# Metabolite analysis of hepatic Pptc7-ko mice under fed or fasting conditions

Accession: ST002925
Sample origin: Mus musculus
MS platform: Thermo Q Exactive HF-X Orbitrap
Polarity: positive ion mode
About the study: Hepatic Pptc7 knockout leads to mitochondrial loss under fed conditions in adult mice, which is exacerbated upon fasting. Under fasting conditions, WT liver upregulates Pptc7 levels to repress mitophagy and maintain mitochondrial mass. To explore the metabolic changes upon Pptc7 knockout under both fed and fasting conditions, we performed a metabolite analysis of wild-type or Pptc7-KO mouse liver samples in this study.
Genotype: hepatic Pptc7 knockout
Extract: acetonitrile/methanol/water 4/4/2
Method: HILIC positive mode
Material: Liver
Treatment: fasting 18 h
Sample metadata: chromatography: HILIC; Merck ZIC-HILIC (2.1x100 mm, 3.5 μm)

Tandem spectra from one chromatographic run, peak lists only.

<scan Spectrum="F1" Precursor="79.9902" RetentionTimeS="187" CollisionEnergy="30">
<masses>53.0392</masses>
<heights>100.0</heights>
</scan>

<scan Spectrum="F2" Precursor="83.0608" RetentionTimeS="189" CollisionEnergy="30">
<masses>56.0501 83.0609</masses>
<heights>2.8 100.0</heights>
</scan>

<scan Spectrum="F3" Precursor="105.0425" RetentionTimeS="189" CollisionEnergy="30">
<masses>85.9978 87.0085</masses>
<heights>89.2 100.0</heights>
</scan>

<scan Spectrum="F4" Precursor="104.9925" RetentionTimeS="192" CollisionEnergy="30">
<masses>74.0994 90.8714 90.9741</masses>
<heights>89.3 84.6 100.0</heights>
</scan>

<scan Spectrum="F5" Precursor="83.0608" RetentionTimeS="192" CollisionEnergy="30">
<masses>56.0501 83.0609</masses>
<heights>2.9 100.0</heights>
</scan>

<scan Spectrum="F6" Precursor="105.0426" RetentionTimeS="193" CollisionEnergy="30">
<masses>57.4084 58.6664 64.8667 85.8885 95.6982 102.5427</masses>
<heights>80.5 70.3 68.7 100.0 70.2 85.6</heights>
</scan>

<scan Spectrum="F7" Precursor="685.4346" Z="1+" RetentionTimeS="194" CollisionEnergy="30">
<masses>670.4104 685.4347</masses>
<heights>0.5 100.0</heights>
</scan>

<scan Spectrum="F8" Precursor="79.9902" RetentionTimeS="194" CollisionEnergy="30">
<masses>53.0392 71.9202</masses>
<heights>100.0 29.8</heights>
</scan>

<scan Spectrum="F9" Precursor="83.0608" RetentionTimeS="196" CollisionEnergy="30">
<masses>56.0501 83.0609</masses>
<heights>2.9 100.0</heights>
</scan>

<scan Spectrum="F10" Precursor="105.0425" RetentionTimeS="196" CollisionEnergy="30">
<masses>57.5143 58.4538 65.8374 70.2596 77.1146 95.8596</masses>
<heights>79.3 93.8 85.3 76.8 85.1 100.0</heights>
</scan>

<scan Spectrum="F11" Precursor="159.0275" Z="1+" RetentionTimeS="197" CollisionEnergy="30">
<masses>114.0663 159.0276</masses>
<heights>2.0 100.0</heights>
</scan>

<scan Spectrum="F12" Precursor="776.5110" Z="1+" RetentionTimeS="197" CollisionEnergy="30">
<masses>114.0665</masses>
<heights>100.0</heights>
</scan>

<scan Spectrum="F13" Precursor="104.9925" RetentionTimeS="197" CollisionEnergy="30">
<masses>63.8612 67.3775 70.6183 73.4030 75.0632 83.2304 88.3438 92.7409 95.4578 95.6971</masses>
<heights>75.4 100.0 81.9 79.2 74.9 82.2 75.8 78.9 75.3 79.8</heights>
</scan>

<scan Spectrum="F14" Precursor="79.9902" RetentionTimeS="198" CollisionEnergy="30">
<masses>53.0392</masses>
<heights>100.0</heights>
</scan>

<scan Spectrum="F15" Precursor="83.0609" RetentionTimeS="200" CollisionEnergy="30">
<masses>56.0502 83.0609</masses>
<heights>3.1 100.0</heights>
</scan>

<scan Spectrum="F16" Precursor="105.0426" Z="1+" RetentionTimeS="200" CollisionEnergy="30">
<masses>66.9240 69.9882 86.8992</masses>
<heights>98.4 100.0 90.1</heights>
</scan>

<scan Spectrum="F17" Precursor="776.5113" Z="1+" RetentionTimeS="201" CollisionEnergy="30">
<masses>114.0664</masses>
<heights>100.0</heights>
</scan>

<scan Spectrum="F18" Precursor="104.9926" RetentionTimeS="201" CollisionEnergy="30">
<masses>58.0083 60.0814</masses>
<heights>78.4 100.0</heights>
</scan>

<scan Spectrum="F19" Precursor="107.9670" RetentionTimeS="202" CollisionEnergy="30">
<masses>67.0550 80.0499 81.0452 93.0577 107.9669</masses>
<heights>7.3 24.4 100.0 21.2 11.5</heights>
</scan>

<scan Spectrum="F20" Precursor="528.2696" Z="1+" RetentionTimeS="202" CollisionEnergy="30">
<masses>114.0664 119.0856</masses>
<heights>100.0 2.5</heights>
</scan>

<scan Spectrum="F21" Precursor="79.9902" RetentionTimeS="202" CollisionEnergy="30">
<masses>53.0393</masses>
<heights>100.0</heights>
</scan>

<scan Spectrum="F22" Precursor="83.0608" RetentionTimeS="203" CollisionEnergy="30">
<masses>56.0501 83.0609</masses>
<heights>3.0 100.0</heights>
</scan>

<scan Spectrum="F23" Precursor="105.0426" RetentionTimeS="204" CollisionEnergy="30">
<masses>55.9697 60.8861 70.8907 81.8798 102.0943</masses>
<heights>94.3 94.3 100.0 91.6 99.8</heights>
</scan>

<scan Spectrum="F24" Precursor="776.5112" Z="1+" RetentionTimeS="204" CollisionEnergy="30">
<masses>114.0665</masses>
<heights>100.0</heights>
</scan>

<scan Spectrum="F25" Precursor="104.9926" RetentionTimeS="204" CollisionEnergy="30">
<masses>55.0725 88.9020 97.9912</masses>
<heights>96.7 100.0 95.3</heights>
</scan>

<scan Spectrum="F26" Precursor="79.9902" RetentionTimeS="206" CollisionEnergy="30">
<masses>53.0392</masses>
<heights>100.0</heights>
</scan>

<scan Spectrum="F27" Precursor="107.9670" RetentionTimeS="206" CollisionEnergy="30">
<masses>80.0500 81.0453 93.0575</masses>
<heights>22.2 100.0 35.4</heights>
</scan>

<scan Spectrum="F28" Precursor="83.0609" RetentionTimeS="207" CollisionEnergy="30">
<masses>56.0501 83.0609</masses>
<heights>2.9 100.0</heights>
</scan>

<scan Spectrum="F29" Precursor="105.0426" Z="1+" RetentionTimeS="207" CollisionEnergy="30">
<masses>52.5226 55.4844 59.1963 67.3098 67.8493 92.3391</masses>
<heights>78.7 79.0 74.2 83.6 84.3 100.0</heights>
</scan>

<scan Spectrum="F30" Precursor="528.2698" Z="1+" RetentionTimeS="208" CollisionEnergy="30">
<masses>114.0664</masses>
<heights>100.0</heights>
</scan>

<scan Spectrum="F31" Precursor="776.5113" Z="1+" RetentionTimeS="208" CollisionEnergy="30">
<masses>114.0665</masses>
<heights>100.0</heights>
</scan>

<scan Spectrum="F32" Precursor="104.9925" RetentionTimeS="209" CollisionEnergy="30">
<masses>65.3287 76.3881 86.3228</masses>
<heights>100.0 92.3 86.5</heights>
</scan>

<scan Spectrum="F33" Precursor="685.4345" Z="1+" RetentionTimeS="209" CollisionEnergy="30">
<masses>670.4119 685.4347</masses>
<heights>0.5 100.0</heights>
</scan>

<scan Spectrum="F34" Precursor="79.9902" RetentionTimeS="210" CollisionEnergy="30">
<masses>51.9004 53.0392</masses>
<heights>31.2 100.0</heights>
</scan>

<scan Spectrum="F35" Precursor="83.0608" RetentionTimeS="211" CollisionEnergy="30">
<masses>56.0501 83.0609</masses>
<heights>3.3 100.0</heights>
</scan>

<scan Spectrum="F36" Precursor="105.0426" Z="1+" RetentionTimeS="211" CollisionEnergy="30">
<masses>65.9677 80.0944</masses>
<heights>100.0 98.4</heights>
</scan>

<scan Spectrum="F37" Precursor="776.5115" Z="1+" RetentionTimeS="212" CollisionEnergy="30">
<masses>114.0665</masses>
<heights>100.0</heights>
</scan>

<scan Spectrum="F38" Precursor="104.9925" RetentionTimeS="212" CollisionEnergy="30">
<masses>62.0618 85.8882</masses>
<heights>100.0 92.9</heights>
</scan>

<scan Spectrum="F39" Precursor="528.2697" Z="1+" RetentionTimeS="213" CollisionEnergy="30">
<masses>114.0664 119.0856</masses>
<heights>100.0 2.2</heights>
</scan>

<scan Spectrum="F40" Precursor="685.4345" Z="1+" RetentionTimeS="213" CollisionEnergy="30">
<masses>670.4108 685.4348</masses>
<heights>0.6 100.0</heights>
</scan>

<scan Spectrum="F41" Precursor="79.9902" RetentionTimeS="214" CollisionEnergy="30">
<masses>53.0393</masses>
<heights>100.0</heights>
</scan>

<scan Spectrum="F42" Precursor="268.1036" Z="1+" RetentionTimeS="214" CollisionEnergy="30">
<masses>136.0618 268.1037</masses>
<heights>100.0 3.9</heights>
</scan>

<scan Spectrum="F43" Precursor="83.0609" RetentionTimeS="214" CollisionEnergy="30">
<masses>55.0548 56.0501 83.0609</masses>
<heights>0.6 3.2 100.0</heights>
</scan>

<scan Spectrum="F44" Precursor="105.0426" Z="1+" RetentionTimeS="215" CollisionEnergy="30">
<masses>55.0683 85.8871</masses>
<heights>78.2 100.0</heights>
</scan>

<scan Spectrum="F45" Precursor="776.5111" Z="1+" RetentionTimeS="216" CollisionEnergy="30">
<masses>114.0665</masses>
<heights>100.0</heights>
</scan>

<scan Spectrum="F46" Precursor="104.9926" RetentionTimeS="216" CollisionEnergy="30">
<masses>50.5385 56.5972 75.1866 79.4765 83.0651 85.6400</masses>
<heights>100.0 90.8 98.9 94.5 96.4 92.4</heights>
</scan>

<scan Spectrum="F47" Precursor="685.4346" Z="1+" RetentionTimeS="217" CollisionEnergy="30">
<masses>670.4146 685.4348</masses>
<heights>0.6 100.0</heights>
</scan>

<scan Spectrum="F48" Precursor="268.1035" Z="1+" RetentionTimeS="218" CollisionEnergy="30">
<masses>136.0618 268.1035</masses>
<heights>100.0 3.8</heights>
</scan>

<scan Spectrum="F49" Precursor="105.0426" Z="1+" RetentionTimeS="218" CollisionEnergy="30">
<masses>50.0215 56.0401 61.0578</masses>
<heights>93.2 93.3 100.0</heights>
</scan>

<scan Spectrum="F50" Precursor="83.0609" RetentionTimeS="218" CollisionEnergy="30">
<masses>55.0548 56.0501 83.0609</masses>
<heights>0.5 2.9 100.0</heights>
</scan>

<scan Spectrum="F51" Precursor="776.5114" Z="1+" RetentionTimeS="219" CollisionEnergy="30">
<masses>114.0664</masses>
<heights>100.0</heights>
</scan>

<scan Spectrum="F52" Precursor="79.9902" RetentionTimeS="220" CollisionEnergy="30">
<masses>53.0392</masses>
<heights>100.0</heights>
</scan>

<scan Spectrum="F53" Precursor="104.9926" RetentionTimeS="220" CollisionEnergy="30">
<masses>56.2020 59.5555 60.5065 62.4653 74.7927 79.3155 82.2141 85.3654 95.7198 99.4817</masses>
<heights>73.8 100.0 76.9 80.3 78.9 77.0 71.9 79.0 84.2 93.0</heights>
</scan>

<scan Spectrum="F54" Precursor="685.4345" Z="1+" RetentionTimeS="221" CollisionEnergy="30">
<masses>670.4089 685.4347</masses>
<heights>0.6 100.0</heights>
</scan>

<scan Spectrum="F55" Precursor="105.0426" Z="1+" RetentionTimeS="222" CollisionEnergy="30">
<masses>83.9371 85.0771</masses>
<heights>71.5 100.0</heights>
</scan>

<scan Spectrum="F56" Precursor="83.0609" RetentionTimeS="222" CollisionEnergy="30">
<masses>55.0549 56.0501 83.0609</masses>
<heights>0.5 3.4 100.0</heights>
</scan>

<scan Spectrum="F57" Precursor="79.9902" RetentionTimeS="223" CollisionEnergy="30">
<masses>53.0030 53.0392</masses>
<heights>34.5 100.0</heights>
</scan>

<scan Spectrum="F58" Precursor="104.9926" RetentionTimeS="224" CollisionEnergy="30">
<masses>72.0862 75.9061</masses>
<heights>97.5 100.0</heights>
</scan>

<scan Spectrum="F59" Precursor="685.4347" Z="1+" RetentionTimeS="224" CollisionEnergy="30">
<masses>670.4084 685.4346</masses>
<heights>0.6 100.0</heights>
</scan>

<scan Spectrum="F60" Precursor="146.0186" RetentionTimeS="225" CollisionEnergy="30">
<masses>61.0112 65.0372 77.8834 86.0969 112.1123</masses>
<heights>39.0 3.5 3.3 100.0 3.7</heights>
</scan>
